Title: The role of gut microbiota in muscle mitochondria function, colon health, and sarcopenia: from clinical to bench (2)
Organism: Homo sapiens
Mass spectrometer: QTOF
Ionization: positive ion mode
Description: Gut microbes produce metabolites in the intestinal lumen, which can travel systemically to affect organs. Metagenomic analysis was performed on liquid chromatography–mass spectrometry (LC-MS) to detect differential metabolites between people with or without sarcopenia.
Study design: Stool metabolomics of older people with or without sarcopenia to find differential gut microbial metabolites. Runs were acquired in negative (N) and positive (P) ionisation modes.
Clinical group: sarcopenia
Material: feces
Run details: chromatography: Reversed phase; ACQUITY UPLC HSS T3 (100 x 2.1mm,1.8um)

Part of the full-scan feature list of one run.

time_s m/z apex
385 422.288 3.9e2
385 158.997 4.8e2
386 328.248 6.1e2
386 368.279 5.4e2
386 263.162 4.7e2
386 89.060 3.8e2
386 181.123 3.3e2
386 469.277 2.9e2
387 406.352 1.1e3
387 611.282 8.8e2
387 285.123 4.9e2
387 367.209 2.5e2
387 588.291 6.6e2
389 290.269 5.8e2
389 283.190 3.5e2
389 605.295 1.4e3
389 587.285 9.3e2
389 357.279 5.1e2
389 305.172 3.7e2
389 209.154 3.2e2
389 281.173 3.0e2
390 360.237 3.4e2
390 607.311 1.1e3
390 265.179 5.8e2
390 253.180 2.7e2
391 328.260 1.2e3
391 603.279 3.6e2
392 482.228 3.9e2
392 342.227 2.8e2
392 457.273 9.0e2
392 241.180 5.2e2
392 221.153 2.4e2
393 193.973 2.4e2
394 302.215 5.3e2
394 272.259 4.6e2
394 456.331 1.3e3
394 233.154 4.6e2
394 318.227 3.5e2
394 83.085 2.8e2
395 380.277 8.9e2
395 81.070 5.5e2
395 358.295 4.8e2
395 343.295 4.8e2
395 267.196 4.0e2
395 465.282 2.7e2
395 328.257 9.2e2
395 446.309 4.8e2
395 319.190 4.2e2
396 544.304 8.5e2
396 382.204 6.3e2
396 391.244 2.8e2
396 621.326 2.8e2
396 342.264 4.0e2
396 383.205 3.5e2
397 488.336 4.9e2
397 313.237 4.2e2
397 353.230 6.1e2
398 423.321 1.4e3
398 445.303 9.7e2
398 211.169 8.2e2
398 95.085 7.0e2
398 193.159 6.9e2
398 109.101 5.0e2
398 440.335 3.9e2
398 175.148 6.7e2
398 279.093 4.0e2
398 157.974 2.7e2
399 253.216 2.7e2
399 410.290 6.5e2
400 158.997 4.3e2
401 272.259 4.7e2
401 339.042 4.2e2
401 452.269 3.3e2
401 158.154 6.6e2
401 456.367 5.6e2
401 367.208 3.4e2
402 365.193 4.1e2
402 393.260 5.2e2
403 300.159 5.2e2
403 442.352 6.4e2
404 346.258 8.4e2
405 338.967 6.7e2
405 307.189 5.3e2
405 349.198 5.0e2
405 529.889 3.9e2
405 283.190 3.9e2
405 347.182 2.7e2
405 101.950 1.4e3
405 262.981 6.6e2
405 380.276 5.5e2
406 256.263 4.3e2
406 107.967 3.8e2
406 416.279 3.0e2
406 99.980 2.9e2
406 368.280 6.8e2
406 621.327 4.6e2
406 325.200 3.0e2
407 255.195 3.7e2
407 360.237 3.3e2
407 157.974 2.9e2
407 261.101 2.8e2
407 388.304 6.0e2
407 88.048 3.0e2
408 180.978 1.4e3
408 410.290 4.3e2
408 364.269 3.9e2
408 281.173 3.4e2
409 316.285 8.2e2
409 335.219 7.4e2
409 393.261 7.3e2
409 104.993 6.1e2
409 395.277 4.7e2
409 369.224 4.3e2
409 229.141 3.4e2
409 333.203 1.0e3
409 351.214 8.5e2
409 311.221 6.1e2
409 240.987 2.9e2
410 378.258 2.7e2
411 293.210 1.0e3
411 253.216 5.9e2
411 291.194 3.8e2
412 291.229 8.1e2
413 815.563 5.0e2
413 837.546 1.1e3
413 899.519 6.6e2
414 445.234 5.7e2
414 431.276 1.0e3
414 357.278 8.5e2
414 682.559 3.9e2
415 913.493 4.8e2
415 335.183 3.7e2
416 277.179 7.7e2
416 319.190 7.0e2
416 275.278 3.1e2
417 655.274 3.8e2
417 714.303 1.3e3
418 228.196 5.9e2
418 283.190 3.5e2
418 305.171 3.1e2
418 250.177 2.7e2
418 124.024 7.4e2
418 432.310 6.1e2
418 484.361 4.8e2
418 364.269 4.6e2
418 231.138 4.4e2
418 414.300 4.3e2
418 255.194 4.0e2
418 221.153 2.5e2
419 346.258 9.1e2
419 163.133 5.7e2
419 89.060 3.4e2
419 360.236 2.9e2
419 140.002 1.6e3
419 256.964 1.6e3
419 295.226 1.0e3
419 101.950 9.9e2
419 228.129 7.0e2
419 104.993 5.1e2
419 307.189 4.3e2
419 267.195 3.9e2
419 368.279 3.4e2
419 275.201 3.2e2
419 240.987 2.6e2
420 180.978 1.2e3
420 205.143 1.0e3
420 333.204 8.1e2
420 328.248 6.5e2
420 353.229 3.9e2
420 241.179 3.8e2
420 349.198 3.8e2
420 157.974 3.6e2
420 263.161 3.2e2
420 367.208 2.8e2
420 395.276 6.9e2
420 262.981 4.5e2
420 223.169 4.3e2
420 437.336 3.9e2
421 351.214 8.6e2
421 142.976 5.6e2
421 338.967 5.0e2
421 392.280 4.2e2
421 323.183 3.7e2
421 107.967 3.4e2
421 285.076 3.8e2
421 369.224 3.6e2
421 529.890 3.6e2
421 237.184 3.1e2
421 526.431 2.7e2
422 130.159 3.9e2
422 317.247 7.5e2
422 247.169 4.5e2
422 251.200 3.5e2
423 714.303 1.3e3
423 396.310 1.3e3
423 716.313 7.8e2
423 81.070 5.3e2
423 95.085 4.7e2
423 347.182 4.5e2
423 370.295 3.6e2
423 195.138 3.6e2
423 207.174 3.2e2
424 619.311 5.6e2
424 491.311 1.6e3
424 459.344 5.6e2
424 456.223 3.5e2
424 463.389 2.7e2
425 473.323 1.3e3
425 447.251 9.3e2
425 489.295 8.0e2
425 559.339 6.9e2
425 375.289 6.8e2
425 560.365 6.7e2
425 648.366 6.2e2
425 602.308 5.1e2
425 804.562 5.0e2
425 1000.708 4.6e2
425 339.268 4.3e2
425 517.313 4.2e2
425 533.306 3.3e2
425 519.328 5.7e2
425 336.289 4.2e2
426 645.323 8.8e2
426 589.301 3.1e2
426 607.311 5.7e2
426 217.159 3.5e2
426 395.275 2.7e2
427 189.091 7.1e2
427 367.246 3.0e2
427 470.383 1.5e3
427 368.280 9.0e2
428 411.271 5.9e2
428 353.267 4.7e2
428 94.041 4.8e2
428 255.195 3.9e2
428 223.169 3.8e2
428 353.230 3.1e2
430 613.297 9.0e2
430 468.249 5.7e2
430 409.255 3.0e2
430 310.274 4.8e2
430 412.305 4.8e2
430 579.316 3.5e2
430 89.060 3.1e2
430 631.282 3.1e2
431 303.170 4.6e2
431 205.143 9.5e2
432 313.237 3.4e2
433 349.198 3.9e2
434 195.137 4.3e2
434 217.159 3.6e2
434 803.541 2.9e2
435 318.300 9.7e2
435 253.216 7.0e2
435 300.290 5.9e2
435 270.279 5.6e2
435 317.247 4.0e2
435 407.240 3.3e2
435 517.311 2.8e2
435 372.309 4.0e2
436 223.169 3.4e2
436 443.287 9.2e2
437 351.249 4.8e2
437 421.305 4.8e2
437 373.274 4.2e2
438 451.266 3.6e2
438 228.196 3.5e2
438 369.224 3.5e2
438 418.295 3.3e2
438 286.238 3.0e2
438 335.219 9.3e2
438 258.279 7.4e2
438 475.302 6.2e2
439 364.269 3.8e2
439 323.183 3.0e2
439 438.321 6.8e2
439 228.129 6.0e2
439 107.967 4.4e2
440 262.981 6.3e2
440 338.967 5.6e2
440 390.357 1.2e3
440 394.293 5.3e2
441 119.085 9.6e2
441 702.491 6.8e2
441 453.167 6.1e2
441 449.250 4.3e2
441 368.279 2.9e2
441 256.964 1.5e3
441 432.237 1.1e3
441 293.210 1.1e3
441 309.205 6.1e2
441 477.404 5.3e2
442 337.235 1.1e3
442 279.232 6.7e2
442 444.368 1.1e3
442 333.203 8.5e2
442 315.253 8.1e2
442 311.221 5.8e2
442 307.190 3.7e2
442 464.336 3.3e2
443 297.242 9.3e2
443 95.085 4.6e2
443 275.200 2.6e2
443 633.355 5.9e2
443 404.299 5.4e2
443 317.248 4.5e2
443 451.266 4.2e2
443 229.141 2.9e2
443 391.245 5.7e2
443 351.251 5.4e2
443 321.241 3.0e2
444 443.288 1.3e3
444 421.305 1.1e3
444 403.295 7.0e2
444 333.241 4.1e2
444 327.007 3.5e2
445 329.005 3.1e2
445 353.229 3.0e2
446 585.269 8.2e2
446 163.133 4.7e2
447 440.336 9.5e2
447 529.889 4.8e2
447 414.320 4.6e2
447 240.987 3.5e2
448 269.211 1.1e3
448 89.060 3.2e2
449 581.239 8.2e2
450 408.310 1.4e3
450 355.263 5.9e2
450 861.499 5.5e2
450 429.239 1.0e3
450 781.559 6.2e2
450 517.348 3.4e2
451 396.310 1.4e3
451 519.329 6.7e2
452 433.256 6.4e2
452 409.255 4.0e2
452 694.138 2.9e2
452 430.295 5.9e2
453 517.313 4.5e2
454 414.215 1.5e3
454 675.541 1.3e3
454 751.510 9.2e2
454 421.317 5.6e2
455 474.227 4.0e2
455 438.356 3.8e2
455 552.230 2.6e2
456 268.264 5.1e2
456 714.303 1.1e3
456 81.070 3.2e2
457 433.256 9.8e2
457 430.314 4.7e2
457 315.231 6.2e2
457 457.302 3.3e2
457 441.335 3.1e2
458 333.242 7.9e2
458 426.261 3.5e2
459 362.266 1.4e3
459 888.518 1.2e3
459 429.239 9.3e2
459 408.310 7.6e2
459 819.514 6.2e2
459 309.257 5.0e2
460 420.310 3.8e2
460 517.350 3.0e2
460 587.238 2.8e2
460 319.224 2.7e2
461 251.200 6.1e2
461 416.337 6.0e2
461 437.286 5.9e2
461 291.193 7.7e2
461 428.301 4.8e2
461 384.310 4.7e2
461 130.159 4.6e2
462 383.211 7.4e2
463 716.508 1.1e3
463 446.253 7.8e2
463 714.493 6.6e2
463 460.269 1.5e3
463 846.440 1.3e3
463 473.264 8.3e2
463 107.086 8.3e2
463 295.117 8.1e2
463 77.039 4.9e2
464 397.200 5.8e2
464 702.493 2.3e2
464 751.437 9.4e2
464 715.495 3.9e2
465 322.274 1.5e3
465 420.310 3.2e2
465 420.341 2.8e2
466 233.154 3.7e2
466 386.326 9.0e2
466 435.322 5.1e2
467 394.295 1.2e3
467 714.303 1.0e3
467 411.250 7.5e2
467 357.279 6.0e2
467 457.304 4.0e2
467 466.352 1.3e3
